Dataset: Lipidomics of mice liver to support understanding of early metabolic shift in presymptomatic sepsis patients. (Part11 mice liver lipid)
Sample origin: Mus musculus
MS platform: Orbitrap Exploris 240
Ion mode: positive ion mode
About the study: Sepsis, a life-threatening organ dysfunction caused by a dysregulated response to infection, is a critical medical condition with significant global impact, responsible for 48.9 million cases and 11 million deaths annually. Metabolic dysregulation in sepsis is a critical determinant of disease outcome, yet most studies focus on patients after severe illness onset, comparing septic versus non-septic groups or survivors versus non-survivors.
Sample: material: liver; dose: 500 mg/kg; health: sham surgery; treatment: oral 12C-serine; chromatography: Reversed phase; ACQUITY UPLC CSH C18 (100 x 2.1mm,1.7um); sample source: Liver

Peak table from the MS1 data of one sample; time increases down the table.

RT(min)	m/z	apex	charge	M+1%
5.71	716.438	1.6e5	-	-
5.71	846.459	1.4e5	-	-
5.71	394.353	1.3e5	-	-
5.71	658.509	1.2e5	-	-
5.72	752.521	1.2e6	1	36
5.72	864.507	3.6e5	-	-
5.72	768.494	2.9e5	1	58
5.72	873.482	2.2e5	-	-
5.72	936.514	2.1e5	-	-
5.72	868.440	1.7e5	-	-
5.72	484.384	1.6e5	-	-
5.72	616.462	1.5e5	-	-
5.72	432.280	1.5e5	-	-
5.72	719.540	1.5e5	-	-
5.73	748.546	2.3e5	-	-
5.73	932.495	2.2e5	-	-
5.74	826.536	3.3e5	-	-
5.74	827.540	3.1e5	-	-
5.74	409.754	1.9e5	-	-
5.75	686.181	2.8e5	1	66
5.76	557.456	1.7e5	-	-
5.77	232.928	1.2e5	-	-
5.78	775.233	1.2e5	-	-
5.78	757.886	1.1e5	-	-
5.79	220.935	1.4e5	-	-
5.80	810.528	5.3e5	1	60
5.80	738.505	1.2e5	-	-
5.81	858.481	1.2e5	-	-
5.84	689.559	5.8e5	1	50
5.87	883.531	3.3e5	-	-
5.89	861.549	4.6e5	1	43
5.89	601.519	2.7e5	1	63
5.89	899.495	2.0e5	1	53
5.89	368.389	1.9e5	-	-
5.89	388.254	1.5e5	-	-
5.89	394.316	1.3e5	-	-
5.89	953.376	1.2e5	-	-
5.90	517.902	2.7e5	2	79
5.91	814.536	3.9e5	-	-
5.91	765.223	2.1e5	-	-
